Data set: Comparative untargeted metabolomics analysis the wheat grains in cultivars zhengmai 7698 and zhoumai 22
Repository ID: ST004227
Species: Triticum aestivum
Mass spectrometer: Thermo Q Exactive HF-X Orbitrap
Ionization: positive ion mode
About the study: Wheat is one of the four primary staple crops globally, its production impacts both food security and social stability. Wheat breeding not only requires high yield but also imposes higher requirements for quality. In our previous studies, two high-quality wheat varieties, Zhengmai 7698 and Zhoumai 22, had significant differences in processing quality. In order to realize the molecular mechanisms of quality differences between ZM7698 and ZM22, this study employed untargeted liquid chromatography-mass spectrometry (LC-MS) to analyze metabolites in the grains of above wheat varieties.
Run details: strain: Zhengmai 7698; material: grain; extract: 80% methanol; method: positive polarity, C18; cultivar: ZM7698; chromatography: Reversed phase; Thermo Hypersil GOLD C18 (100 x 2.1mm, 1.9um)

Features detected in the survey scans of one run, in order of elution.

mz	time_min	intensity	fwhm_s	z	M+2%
263.9936	11.68	4.3e6	22	-	-
594.2000	11.68	3.9e6	14	-	-
116.9810	11.69	1.9e7	5	-	-
394.9124	11.69	1.5e7	16	-	-
604.7912	11.69	9.0e6	13	-	-
148.9790	11.69	9.0e6	6	-	-
248.9396	11.69	7.6e6	20	-	-
116.9625	11.69	6.6e6	13	-	-
264.9902	11.69	5.4e6	22	-	-
355.2521	11.69	5.0e6	19	-	-
246.9288	11.69	5.0e6	15	-	-
359.2468	11.69	4.4e6	19	-	-
346.2718	11.69	4.2e6	13	-	-
257.0100	11.69	4.2e6	19	-	-
405.3038	11.69	3.9e6	10	-	-
219.0542	11.69	3.8e6	19	-	-
149.0048	11.70	2.2e7	10	-	-
432.2164	11.70	1.4e7	17	-	-
116.9929	11.70	1.2e7	5	-	-
636.8179	11.70	6.0e6	14	-	-
441.8808	11.70	5.3e6	12	-	-
139.0255	11.70	5.0e6	19	-	-
226.9994	11.70	4.3e6	19	-	-
153.0435	11.71	1.7e7	22	-	-
800.5193	11.71	1.2e7	11	-	-
754.5225	11.71	8.5e6	10	1	-
232.9644	11.71	5.9e6	19	-	-
125.0103	11.71	4.1e6	17	-	-
235.0855	11.71	3.5e6	17	-	-
231.9675	11.71	3.5e6	19	-	-
448.8342	11.71	3.4e6	15	-	-
116.9909	11.72	2.2e7	8	-	-
451.3549	11.72	7.6e6	11	1	-
148.9801	11.72	6.8e6	6	-	-
204.9700	11.72	6.0e6	16	-	-
563.1725	11.72	6.0e6	15	-	-
117.0095	11.72	5.9e6	11	-	-
411.7694	11.72	4.9e6	16	2	-
633.4837	11.72	4.9e6	13	-	-
425.7852	11.72	4.8e6	17	-	-
492.8438	11.72	4.3e6	15	-	-
148.9894	11.72	4.3e6	12	-	-
392.9147	11.72	4.0e6	13	-	-
268.9482	11.72	3.9e6	15	-	-
218.9855	11.72	3.4e6	14	-	-
442.7395	11.72	3.3e6	9	-	-
250.9369	11.73	2.5e7	16	-	-
419.7368	11.73	2.0e7	11	2	-
521.1963	11.73	1.6e7	14	-	-
149.0028	11.73	1.5e7	2	-	-
485.3603	11.73	1.4e7	13	1	-
149.0249	11.73	1.2e7	8	-	-
148.9969	11.73	1.2e7	5	-	-
654.4567	11.73	1.0e7	10	1	-
116.9752	11.73	8.7e6	8	-	-
152.0085	11.73	7.1e6	9	-	-
608.5012	11.73	5.9e6	10	1	-
217.0750	11.73	5.6e6	16	-	-
249.1010	11.73	4.8e6	17	-	-
250.9751	11.73	4.6e6	22	-	-
484.7159	11.73	4.0e6	10	-	-
163.0644	11.73	3.7e6	23	-	-
429.3726	11.73	3.6e6	9	-	-
232.9284	11.74	2.7e7	17	-	-
400.2716	11.74	2.4e7	11	2	-
344.8756	11.74	2.1e7	15	-	-
282.9630	11.74	1.6e7	19	-	-
464.7475	11.74	1.3e7	15	-	-
473.6910	11.74	1.1e7	16	1	-
408.7460	11.74	7.1e6	10	2	-
361.3079	11.74	5.8e6	5	-	-
327.7280	11.74	4.5e6	11	-	-
538.6698	11.74	4.5e6	10	-	-
547.3307	11.74	4.1e6	12	-	-
544.1989	11.74	4.0e6	15	2	-
510.8526	11.74	3.6e6	13	-	-
167.0591	11.75	1.6e7	24	-	-
380.8949	11.75	6.9e6	13	-	-
353.2365	11.75	6.9e6	14	-	-
362.8860	11.75	6.8e6	13	-	-
785.4638	11.75	6.1e6	13	-	-
218.9491	11.75	6.0e6	20	-	-
529.7261	11.75	5.2e6	13	-	-
801.5183	11.75	5.0e6	10	-	-
106.9999	11.75	4.4e6	21	-	-
844.5326	11.75	4.0e6	19	1	-
456.2172	11.75	3.9e6	19	-	-
412.9208	11.75	3.6e6	17	-	-
161.0485	11.75	3.4e6	22	-	-
140.9183	11.75	3.4e6	15	-	-
653.4534	11.76	2.1e7	10	-	-
873.4803	11.76	2.0e7	21	1	-
118.9903	11.76	1.4e7	20	-	-
280.9746	11.76	6.8e6	16	-	-
538.8860	11.76	4.4e6	14	-	-
218.9108	11.76	3.5e6	16	-	-
149.0049	11.77	2.3e7	10	-	-
116.9808	11.77	1.9e7	2	-	-
148.9998	11.77	1.3e7	3	-	-
149.0248	11.77	8.6e6	10	-	-
327.2265	11.77	5.8e6	8	-	-
465.2507	11.77	5.5e6	11	-	-
116.9634	11.77	5.5e6	6	-	-
385.9072	11.77	5.0e6	12	-	-
665.4755	11.77	4.5e6	8	-	-
149.0024	11.77	2.1e7	3	-	-
350.9025	11.77	7.0e6	19	-	-
149.0434	11.77	6.6e6	3	-	-
474.1925	11.77	4.9e6	16	-	-
395.3673	11.77	4.6e6	9	-	-
149.0203	11.78	2.0e7	5	-	-
521.6980	11.78	8.2e6	15	2	-
491.2199	11.78	6.0e6	8	-	-
378.8950	11.78	5.2e6	12	-	-
369.2677	11.78	3.9e6	7	-	-
411.3622	11.79	1.7e7	9	1	-
116.9944	11.79	7.8e6	5	-	-
875.4920	11.79	6.4e6	22	-	-
490.8058	11.79	6.3e6	12	-	-
471.7270	11.79	4.1e6	11	-	-
406.7477	11.79	4.0e6	9	-	-
522.8322	11.79	3.4e6	13	-	-
439.7006	11.79	3.3e6	11	2	-
449.3183	11.80	1.3e7	7	1	-
333.2369	11.80	7.4e6	8	2	-
148.9940	11.80	7.3e6	6	-	-
116.9750	11.80	6.1e6	5	-	-
164.9803	11.80	6.0e6	9	-	-
435.2121	11.80	5.5e6	10	2	-
181.0346	11.80	5.1e6	23	-	-
559.3671	11.80	4.5e6	7	-	-
464.2036	11.80	4.5e6	8	-	-
116.9811	11.81	1.2e7	7	-	-
149.0462	11.81	7.2e6	15	-	-
529.1827	11.81	3.9e6	7	2	-
490.2119	11.81	3.6e6	14	-	-
655.4700	11.82	3.4e6	9	-	-
149.0278	11.83	7.3e6	6	-	-
527.3412	11.83	6.3e6	9	-	-
116.9959	11.84	5.5e6	9	-	-
312.9217	11.85	4.3e6	6	-	-
214.9899	11.86	1.7e7	5	-	-
270.9384	11.86	4.6e6	6	-	-
233.0006	11.86	4.4e6	5	-	-
268.9411	11.87	1.4e7	6	-	-
284.9137	11.87	1.2e7	5	-	-
247.0164	11.87	1.1e7	4	-	-
154.9557	11.87	1.0e7	5	-	-
138.9834	11.87	9.1e6	6	-	-
344.9477	11.87	8.0e6	5	-	-
236.9153	11.87	6.8e6	6	-	-
166.0025	11.87	6.4e6	5	-	-
252.8876	11.87	4.9e6	5	-	-
286.9107	11.87	4.8e6	6	-	-
295.9601	11.87	4.4e6	5	-	-
140.9803	11.87	3.9e6	5	-	-
116.9810	11.88	1.3e7	2	-	-
149.0464	11.88	5.2e6	6	-	-
171.0098	11.88	5.0e6	6	-	-
149.0213	11.89	1.4e7	2	-	-
148.9974	11.89	8.2e6	2	-	-
116.9967	11.89	4.5e6	3	-	-
148.9904	11.90	3.9e6	4	-	-
